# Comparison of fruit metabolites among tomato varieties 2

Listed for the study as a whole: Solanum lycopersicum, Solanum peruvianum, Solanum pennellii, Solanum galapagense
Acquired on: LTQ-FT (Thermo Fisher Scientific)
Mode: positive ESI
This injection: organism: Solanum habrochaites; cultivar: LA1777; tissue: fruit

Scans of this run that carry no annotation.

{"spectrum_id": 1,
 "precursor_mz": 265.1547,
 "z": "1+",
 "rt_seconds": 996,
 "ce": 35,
 "peaks": [[114.151,11],[115.126,6],[152.094,8],[177.089,61],[206.234,16],[248.114,100]]}

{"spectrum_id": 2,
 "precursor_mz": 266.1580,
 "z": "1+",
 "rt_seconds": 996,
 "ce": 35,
 "peaks": [[114.110,7],[115.138,10],[177.113,22],[178.154,46],[206.174,4],[207.188,15],[249.099,100]]}

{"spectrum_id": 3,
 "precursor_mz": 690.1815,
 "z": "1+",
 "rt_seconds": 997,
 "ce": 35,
 "peaks": [[199.247,4],[211.205,11],[223.109,8],[225.091,11],[231.094,10],[266.098,6],[274.134,11],[294.000,87],[327.143,10],[368.918,16],[423.079,100],[434.845,7],[480.120,5],[498.018,85],[561.018,11],[615.235,30],[672.202,7]]}

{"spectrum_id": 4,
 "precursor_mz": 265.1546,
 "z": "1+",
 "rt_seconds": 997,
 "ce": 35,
 "peaks": [[89.118,5],[114.105,11],[115.118,8],[152.082,8],[177.056,64],[206.125,16],[248.150,100]]}

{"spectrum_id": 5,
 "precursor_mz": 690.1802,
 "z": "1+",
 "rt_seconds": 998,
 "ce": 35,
 "peaks": [[211.166,7],[223.132,6],[225.144,8],[231.164,7],[265.888,5],[274.069,15],[294.157,73],[327.101,7],[369.023,11],[395.155,4],[423.084,100],[434.818,7],[452.882,5],[498.108,73],[561.024,14],[615.116,25],[672.279,5]]}

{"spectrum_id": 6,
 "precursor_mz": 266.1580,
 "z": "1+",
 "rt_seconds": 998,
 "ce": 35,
 "peaks": [[115.131,8],[177.054,18],[178.168,41],[207.151,14],[249.087,100]]}

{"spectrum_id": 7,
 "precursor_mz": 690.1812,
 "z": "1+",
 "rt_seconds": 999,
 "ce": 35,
 "peaks": [[211.213,7],[223.058,5],[225.086,9],[231.111,7],[265.999,4],[274.186,11],[294.062,82],[327.202,9],[369.063,12],[423.037,100],[434.672,8],[453.115,4],[480.132,5],[498.116,71],[560.965,14],[615.123,26],[672.341,6]]}

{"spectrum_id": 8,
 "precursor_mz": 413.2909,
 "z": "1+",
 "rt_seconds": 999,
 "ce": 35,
 "peaks": [[145.056,7],[163.098,100],[207.181,9],[233.196,6],[235.828,7],[316.171,9],[317.242,6],[343.193,6],[345.115,10],[348.116,6],[371.330,5],[381.075,5],[395.136,28],[396.125,7]]}

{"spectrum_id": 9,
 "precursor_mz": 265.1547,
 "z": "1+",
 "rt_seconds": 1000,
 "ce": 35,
 "peaks": [[114.105,11],[115.142,7],[177.053,65],[206.237,17],[248.147,100],[256.151,4]]}

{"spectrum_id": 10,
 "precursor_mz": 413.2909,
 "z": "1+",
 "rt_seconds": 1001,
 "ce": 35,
 "peaks": [[163.081,100],[237.139,8],[311.378,5],[349.251,4],[377.187,13],[381.205,5],[382.356,6],[395.322,13],[397.056,5],[397.869,7],[404.263,4]]}

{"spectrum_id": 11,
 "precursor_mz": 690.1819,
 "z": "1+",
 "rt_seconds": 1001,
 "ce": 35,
 "peaks": [[211.232,8],[223.081,7],[225.189,7],[231.065,9],[274.199,12],[294.015,87],[327.169,9],[368.979,11],[423.059,100],[434.939,8],[452.964,5],[480.013,6],[498.053,77],[561.042,16],[615.181,26],[671.374,6],[672.244,10]]}

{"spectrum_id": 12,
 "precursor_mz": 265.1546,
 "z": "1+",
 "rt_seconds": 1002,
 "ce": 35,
 "peaks": [[114.132,11],[115.114,6],[152.149,7],[177.069,57],[206.160,17],[248.157,100]]}

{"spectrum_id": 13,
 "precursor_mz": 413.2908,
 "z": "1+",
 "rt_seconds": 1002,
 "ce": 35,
 "peaks": [[163.019,100],[237.109,7],[295.831,10],[296.844,5],[308.027,8],[315.737,20],[317.359,4],[324.885,6],[331.899,4],[344.245,7],[344.996,12],[352.108,6],[353.220,5],[377.136,9],[381.230,13],[395.243,15],[396.309,4],[400.855,4],[403.877,31]]}

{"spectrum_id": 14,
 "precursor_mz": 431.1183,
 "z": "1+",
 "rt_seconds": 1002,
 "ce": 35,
 "peaks": [[162.967,21],[238.027,6],[255.108,8],[270.746,7],[286.299,5],[291.242,10],[294.086,7],[317.201,8],[318.890,22],[320.260,5],[339.102,33],[343.803,8],[359.179,4],[372.220,5],[373.813,6],[381.893,6],[385.159,7],[403.065,11],[408.888,9],[412.997,100],[422.918,11]]}

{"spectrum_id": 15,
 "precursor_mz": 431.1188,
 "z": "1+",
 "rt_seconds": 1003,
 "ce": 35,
 "peaks": [[163.041,18],[255.019,46],[260.051,14],[293.226,14],[296.734,24],[316.261,11],[322.872,11],[334.838,45],[335.653,16],[338.254,11],[339.187,31],[349.224,13],[377.713,12],[382.212,11],[385.365,16],[395.225,14],[412.716,56],[413.419,80],[414.276,16],[415.002,17],[421.845,100],[422.953,22]]}

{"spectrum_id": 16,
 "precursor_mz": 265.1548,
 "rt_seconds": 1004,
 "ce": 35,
 "peaks": [[114.115,12],[152.137,7],[177.068,63],[206.226,18],[248.112,100]]}

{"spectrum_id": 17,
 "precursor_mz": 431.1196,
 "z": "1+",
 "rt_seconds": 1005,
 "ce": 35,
 "peaks": [[163.183,10],[181.140,9],[205.157,8],[254.808,11],[266.963,10],[301.224,8],[319.259,5],[323.155,13],[334.847,7],[338.719,23],[339.368,14],[355.164,6],[355.871,8],[357.354,14],[358.980,9],[369.388,9],[406.282,9],[412.833,100],[418.741,6],[419.873,21],[421.667,25],[422.273,47]]}

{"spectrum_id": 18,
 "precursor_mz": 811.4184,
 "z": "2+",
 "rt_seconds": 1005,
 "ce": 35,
 "peaks": [[308.354,5],[666.222,15],[666.883,7],[680.218,54],[681.001,17],[722.798,14],[723.440,7],[728.134,9],[736.737,100],[737.401,44],[788.534,27],[793.752,13],[802.090,4],[994.370,5],[995.520,4],[1065.492,4],[1066.479,8],[1164.406,10],[1165.541,24],[1166.482,8],[1222.525,11]]}

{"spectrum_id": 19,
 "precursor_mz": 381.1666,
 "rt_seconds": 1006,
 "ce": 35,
 "peaks": [[163.137,5],[249.190,10],[250.173,23],[251.185,59],[293.062,89],[311.967,22],[312.970,71],[363.130,40],[364.147,100]]}

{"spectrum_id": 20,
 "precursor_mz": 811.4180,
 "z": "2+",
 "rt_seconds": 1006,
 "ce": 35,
 "peaks": [[666.260,11],[680.385,44],[722.784,7],[736.926,100],[737.921,5],[788.497,18],[793.612,7],[1066.552,7],[1164.506,7],[1165.503,15],[1166.592,4],[1222.526,7]]}

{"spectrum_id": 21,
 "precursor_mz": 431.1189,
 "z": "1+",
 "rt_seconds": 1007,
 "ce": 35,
 "peaks": [[226.098,14],[251.179,17],[297.311,12],[303.299,13],[311.861,17],[325.143,14],[334.735,14],[339.250,12],[343.188,12],[345.103,17],[349.721,30],[351.197,23],[364.022,19],[366.308,30],[383.137,12],[385.286,19],[387.223,34],[400.058,19],[403.354,38],[413.166,100],[414.275,21],[421.697,89]]}

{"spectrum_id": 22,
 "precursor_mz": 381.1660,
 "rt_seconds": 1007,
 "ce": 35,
 "peaks": [[249.276,7],[250.187,25],[251.248,59],[293.153,86],[312.138,25],[313.029,60],[363.177,40],[364.171,100]]}

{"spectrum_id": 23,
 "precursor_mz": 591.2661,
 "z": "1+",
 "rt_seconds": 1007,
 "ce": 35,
 "peaks": [[411.129,9],[428.106,32],[429.180,100],[430.274,10],[461.058,8],[473.859,10],[500.322,11],[504.240,15],[509.895,11],[510.751,10],[518.238,19],[526.078,14],[536.765,21],[541.279,8],[547.324,14],[555.453,13],[559.297,20],[563.228,10],[571.076,8],[573.140,88],[574.481,24],[582.122,8]]}

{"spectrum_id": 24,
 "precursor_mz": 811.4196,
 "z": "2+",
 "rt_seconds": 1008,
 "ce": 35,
 "peaks": [[666.503,10],[679.773,10],[680.472,41],[723.025,10],[728.035,6],[736.953,100],[788.729,14],[793.655,8],[1066.372,6],[1164.386,7],[1165.476,18],[1166.557,5],[1222.612,6]]}

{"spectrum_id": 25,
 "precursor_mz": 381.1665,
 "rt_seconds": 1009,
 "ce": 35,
 "peaks": [[163.041,5],[249.287,8],[250.161,25],[251.147,66],[293.053,89],[312.003,29],[312.972,86],[363.191,50],[364.159,100]]}

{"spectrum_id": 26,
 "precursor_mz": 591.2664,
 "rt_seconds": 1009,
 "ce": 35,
 "peaks": [[399.166,16],[411.166,8],[414.109,8],[425.171,17],[426.195,9],[428.026,21],[429.268,100],[436.973,9],[494.076,30],[498.304,11],[502.834,11],[510.458,25],[515.385,8],[518.478,11],[537.355,10],[547.219,8],[555.298,8],[565.853,10],[566.749,8],[573.286,80],[574.202,9],[582.125,11]]}

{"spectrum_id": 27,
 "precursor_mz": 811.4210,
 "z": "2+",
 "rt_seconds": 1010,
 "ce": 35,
 "peaks": [[666.182,13],[666.822,5],[680.197,42],[680.925,18],[722.854,15],[728.092,6],[736.781,100],[737.492,33],[788.497,22],[793.641,11],[995.399,6],[1066.432,9],[1164.645,10],[1165.576,15],[1166.488,6],[1222.559,9]]}

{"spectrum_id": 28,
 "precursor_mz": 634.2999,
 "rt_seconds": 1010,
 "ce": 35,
 "peaks": [[455.285,8],[472.232,100],[617.291,8]]}

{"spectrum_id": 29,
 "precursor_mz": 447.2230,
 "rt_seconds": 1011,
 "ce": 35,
 "peaks": [[214.149,11],[244.220,9],[273.110,11],[285.176,10],[328.914,12],[342.111,23],[351.030,44],[357.439,35],[365.825,38],[397.660,9],[400.026,8],[400.868,14],[403.167,11],[404.137,15],[409.297,17],[415.473,14],[423.797,10],[429.107,100],[430.111,33],[431.052,11],[438.012,49],[438.866,21]]}

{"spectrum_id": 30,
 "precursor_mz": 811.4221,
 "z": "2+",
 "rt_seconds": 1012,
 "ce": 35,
 "peaks": [[666.371,15],[680.428,51],[722.990,14],[728.300,6],[736.937,100],[737.923,6],[788.319,13],[789.009,9],[793.623,7],[1066.494,6],[1164.393,4],[1165.495,15],[1166.530,5],[1222.564,5]]}

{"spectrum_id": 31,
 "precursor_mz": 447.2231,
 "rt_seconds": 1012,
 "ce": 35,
 "peaks": [[236.035,12],[285.311,26],[327.067,12],[327.893,18],[342.039,21],[351.271,27],[357.311,14],[382.707,12],[387.201,12],[390.278,11],[398.172,13],[399.492,15],[403.216,15],[411.284,15],[415.013,11],[422.115,13],[422.919,15],[424.907,15],[428.990,50],[430.404,25],[437.823,100],[438.850,30]]}

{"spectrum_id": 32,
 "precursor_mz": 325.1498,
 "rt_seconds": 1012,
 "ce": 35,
 "peaks": [[163.082,40],[181.138,12],[268.099,38],[269.144,100],[283.039,7],[306.962,24],[308.020,26]]}

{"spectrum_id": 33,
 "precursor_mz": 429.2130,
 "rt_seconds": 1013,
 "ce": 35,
 "peaks": [[173.082,6],[249.028,12],[267.250,20],[297.176,8],[302.339,6],[307.917,10],[308.940,13],[310.292,7],[332.790,7],[357.287,8],[358.193,13],[365.422,33],[379.891,33],[383.349,31],[385.361,19],[400.947,9],[407.088,13],[411.223,100],[412.125,12],[418.246,32],[419.711,78],[420.339,21]]}

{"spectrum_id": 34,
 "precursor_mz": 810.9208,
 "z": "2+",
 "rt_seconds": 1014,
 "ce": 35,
 "peaks": [[665.751,10],[666.501,8],[679.799,31],[680.475,25],[722.659,15],[727.701,4],[736.565,100],[737.414,10],[787.780,11],[788.578,11],[793.142,9],[1065.397,8],[1066.404,4],[1164.560,18],[1165.466,11],[1221.583,8]]}

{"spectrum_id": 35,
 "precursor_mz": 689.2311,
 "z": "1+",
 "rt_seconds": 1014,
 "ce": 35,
 "peaks": [[335.186,6],[384.351,5],[466.818,8],[490.549,5],[513.224,12],[525.246,8],[527.145,81],[544.270,13],[547.318,7],[561.207,7],[600.087,7],[601.233,19],[602.341,10],[618.296,73],[619.438,7],[633.338,25],[645.288,34],[654.446,8],[657.291,8],[661.272,35],[671.239,100],[672.378,41]]}

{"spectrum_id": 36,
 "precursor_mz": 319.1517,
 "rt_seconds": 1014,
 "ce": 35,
 "peaks": [[277.151,100],[284.124,76],[301.148,16],[302.139,18]]}

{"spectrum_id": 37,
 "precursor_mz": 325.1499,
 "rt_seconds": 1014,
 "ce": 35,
 "peaks": [[163.015,35],[181.134,8],[221.090,4],[268.178,24],[269.192,100],[307.083,18],[308.171,30]]}

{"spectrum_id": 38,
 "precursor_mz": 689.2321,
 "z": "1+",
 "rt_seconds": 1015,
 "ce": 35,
 "peaks": [[430.297,9],[527.224,43],[557.253,19],[559.098,13],[560.349,12],[582.891,10],[600.337,17],[601.300,21],[607.108,12],[614.516,10],[617.311,9],[618.373,62],[623.112,9],[633.388,19],[644.792,15],[645.433,39],[652.813,16],[657.920,9],[661.263,41],[671.085,100],[672.271,24],[679.870,12]]}

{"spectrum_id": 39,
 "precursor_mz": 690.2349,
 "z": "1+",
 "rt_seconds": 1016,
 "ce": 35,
 "peaks": [[294.020,51],[327.220,8],[369.141,8],[423.062,54],[454.412,9],[497.938,28],[528.297,20],[561.126,30],[564.671,8],[579.295,10],[615.270,15],[618.310,12],[619.420,25],[634.562,10],[644.245,10],[646.290,100],[654.928,10],[658.064,11],[662.298,17],[671.508,14],[672.331,39],[673.283,23]]}

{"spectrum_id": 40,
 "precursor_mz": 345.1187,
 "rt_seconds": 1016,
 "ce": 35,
 "peaks": [[123.000,7],[165.006,8],[183.030,8],[219.049,5],[225.083,4],[249.060,13],[273.246,5],[279.292,9],[298.780,5],[300.824,16],[309.154,14],[316.809,5],[323.757,4],[327.259,22],[328.334,4],[329.761,5],[330.389,6],[336.181,100],[336.882,11]]}

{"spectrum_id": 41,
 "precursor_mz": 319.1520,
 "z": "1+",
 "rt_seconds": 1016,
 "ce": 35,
 "peaks": [[277.151,100],[284.083,74],[301.175,17],[302.080,18]]}

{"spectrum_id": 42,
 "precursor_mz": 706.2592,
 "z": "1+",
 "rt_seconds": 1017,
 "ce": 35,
 "peaks": [[310.092,57],[341.237,44],[484.317,18],[495.202,21],[513.145,21],[543.620,75],[544.495,43],[556.037,19],[569.519,18],[576.022,19],[597.718,19],[603.431,14],[616.435,15],[624.917,40],[644.552,16],[661.162,15],[662.253,27],[675.648,14],[687.260,100],[688.089,61],[688.703,92],[696.466,31]]}

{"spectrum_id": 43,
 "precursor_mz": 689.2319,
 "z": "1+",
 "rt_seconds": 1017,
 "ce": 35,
 "peaks": [[397.361,7],[430.240,12],[517.299,6],[527.544,11],[600.399,14],[601.383,12],[602.598,11],[617.540,29],[618.233,71],[619.360,6],[633.306,24],[644.381,13],[645.240,32],[653.354,20],[654.196,8],[657.114,10],[661.400,39],[667.209,7],[670.459,23],[671.327,100],[672.330,50],[673.310,9]]}

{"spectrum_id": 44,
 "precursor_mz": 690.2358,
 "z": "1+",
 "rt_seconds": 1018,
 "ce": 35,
 "peaks": [[294.224,45],[422.961,35],[434.664,10],[466.527,10],[491.790,15],[498.211,76],[528.390,21],[542.420,10],[564.851,11],[573.356,17],[584.047,15],[601.231,20],[611.935,12],[614.998,14],[618.566,13],[619.297,66],[645.611,14],[646.417,39],[657.652,10],[662.400,14],[672.160,100],[673.325,41]]}

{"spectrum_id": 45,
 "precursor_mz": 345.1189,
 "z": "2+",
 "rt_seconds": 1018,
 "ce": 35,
 "peaks": [[122.932,13],[165.019,55],[182.948,45],[207.156,12],[231.123,31],[249.251,50],[275.342,18],[279.729,13],[284.909,13],[286.247,19],[291.053,100],[300.604,25],[306.708,17],[309.044,53],[318.135,15],[324.071,19],[326.495,31],[327.104,24],[330.154,18],[335.773,22],[336.398,29],[617.177,25]]}

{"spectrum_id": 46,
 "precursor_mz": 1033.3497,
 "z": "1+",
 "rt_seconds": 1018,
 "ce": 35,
 "peaks": [[547.386,21],[589.229,19],[639.049,20],[692.355,26],[871.405,100],[947.035,10],[976.463,24]]}

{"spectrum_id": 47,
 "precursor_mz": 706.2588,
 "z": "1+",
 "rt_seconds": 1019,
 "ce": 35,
 "peaks": [[309.915,21],[470.328,16],[542.152,15],[543.855,17],[589.361,13],[605.695,18],[616.841,14],[617.446,43],[631.152,16],[632.842,14],[634.509,14],[656.505,17],[661.576,15],[672.340,25],[678.354,19],[683.177,12],[687.371,40],[688.315,100],[689.165,23],[690.210,14],[696.752,54],[697.887,26]]}

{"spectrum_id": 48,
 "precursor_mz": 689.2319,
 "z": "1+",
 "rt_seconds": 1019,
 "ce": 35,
 "peaks": [[257.846,10],[380.183,8],[421.213,15],[469.307,13],[527.216,20],[543.382,10],[561.340,11],[573.107,9],[578.220,18],[600.247,18],[601.322,33],[617.583,13],[618.362,77],[619.267,11],[633.552,15],[645.259,21],[653.375,9],[654.403,17],[661.290,37],[670.728,57],[671.370,100],[672.308,51]]}

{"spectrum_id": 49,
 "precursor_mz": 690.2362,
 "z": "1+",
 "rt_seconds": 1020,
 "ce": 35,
 "peaks": [[294.036,26],[423.148,42],[480.278,17],[497.996,25],[509.335,18],[527.156,17],[528.255,15],[557.537,10],[560.801,17],[562.147,10],[601.247,14],[618.752,36],[619.453,84],[620.433,18],[633.397,11],[634.233,21],[646.300,19],[654.417,22],[662.205,27],[672.222,100],[673.149,52],[675.875,12]]}

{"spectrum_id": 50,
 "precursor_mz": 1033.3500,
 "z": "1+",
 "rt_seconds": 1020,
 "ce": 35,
 "peaks": [[679.044,19],[871.177,100]]}

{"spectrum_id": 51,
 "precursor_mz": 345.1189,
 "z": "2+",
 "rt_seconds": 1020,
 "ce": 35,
 "peaks": [[123.261,7],[159.963,7],[163.065,8],[165.028,41],[183.004,37],[230.974,14],[248.926,82],[273.279,8],[282.273,21],[283.097,7],[285.361,12],[290.993,19],[308.823,44],[317.363,17],[318.859,7],[327.152,65],[330.159,21],[331.177,17],[336.109,100],[337.243,14],[527.888,12],[617.429,18]]}

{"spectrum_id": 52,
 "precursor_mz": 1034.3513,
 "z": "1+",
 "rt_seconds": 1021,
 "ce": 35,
 "peaks": [[564.068,16],[672.802,38],[690.587,20],[698.264,17],[798.247,14],[800.720,45],[871.350,25],[872.381,100],[915.993,17],[946.155,6],[1003.040,26],[1016.109,37]]}

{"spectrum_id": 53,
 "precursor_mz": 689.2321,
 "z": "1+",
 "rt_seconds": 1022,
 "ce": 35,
 "peaks": [[527.301,6],[543.042,7],[561.398,6],[578.261,8],[590.411,5],[600.335,15],[601.301,5],[608.205,4],[617.327,11],[618.291,53],[633.304,11],[653.348,9],[661.475,19],[670.610,12],[671.266,100],[672.322,34]]}

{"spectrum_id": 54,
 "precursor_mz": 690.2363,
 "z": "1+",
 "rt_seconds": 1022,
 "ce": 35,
 "peaks": [[293.709,6],[327.246,9],[423.127,37],[498.290,9],[512.878,7],[528.199,23],[561.367,9],[579.012,14],[601.451,17],[602.329,6],[614.421,12],[615.398,6],[618.464,9],[619.393,40],[620.373,9],[625.006,12],[646.370,8],[654.363,6],[658.146,6],[662.243,10],[672.246,100],[673.391,29]]}

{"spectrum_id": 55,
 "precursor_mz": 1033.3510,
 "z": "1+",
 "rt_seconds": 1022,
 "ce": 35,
 "peaks": [[498.181,27],[644.272,44],[987.373,100]]}

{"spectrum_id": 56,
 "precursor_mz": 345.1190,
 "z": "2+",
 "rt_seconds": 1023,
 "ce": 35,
 "peaks": [[134.894,10],[165.125,33],[180.700,11],[182.493,14],[183.095,34],[225.096,13],[249.124,56],[253.400,8],[273.244,20],[309.023,79],[312.884,27],[315.046,22],[317.210,30],[321.521,11],[327.023,100],[327.714,13],[330.102,19],[336.079,43],[336.685,42],[470.141,10],[553.131,11],[625.400,11]]}

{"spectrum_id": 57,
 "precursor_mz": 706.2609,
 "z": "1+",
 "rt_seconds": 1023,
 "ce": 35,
 "peaks": [[426.047,14],[513.054,16],[514.158,22],[525.155,18],[527.355,12],[529.348,19],[543.388,42],[544.453,61],[545.299,36],[556.075,16],[565.808,21],[600.728,13],[609.799,29],[616.154,17],[624.915,48],[631.248,41],[670.273,33],[673.340,27],[678.585,25],[687.123,43],[688.366,100],[689.171,65]]}

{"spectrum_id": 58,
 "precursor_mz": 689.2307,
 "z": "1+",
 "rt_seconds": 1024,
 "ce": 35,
 "peaks": [[451.911,6],[527.330,23],[560.406,7],[561.410,15],[577.301,5],[578.265,10],[590.218,7],[600.364,22],[601.413,7],[608.271,5],[614.444,6],[618.256,87],[619.197,7],[620.332,14],[632.634,4],[633.390,10],[644.932,8],[653.322,5],[661.289,22],[670.288,11],[671.398,100],[672.432,44]]}

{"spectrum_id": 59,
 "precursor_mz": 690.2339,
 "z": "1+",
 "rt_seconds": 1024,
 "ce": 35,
 "peaks": [[294.112,27],[423.151,40],[495.728,12],[498.083,35],[527.496,21],[528.348,18],[547.542,13],[561.313,10],[600.140,10],[601.237,10],[616.456,10],[618.397,32],[619.275,65],[643.865,9],[646.520,15],[654.405,16],[658.253,9],[662.295,26],[671.585,16],[672.266,100],[673.269,57],[673.890,13]]}

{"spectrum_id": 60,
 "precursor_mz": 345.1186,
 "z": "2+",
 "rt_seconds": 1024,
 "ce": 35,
 "peaks": [[164.887,7],[221.319,7],[249.085,15],[263.200,6],[273.356,8],[275.040,5],[280.196,5],[302.188,7],[317.214,4],[322.238,4],[327.093,27],[327.885,14],[330.186,14],[335.951,100]]}
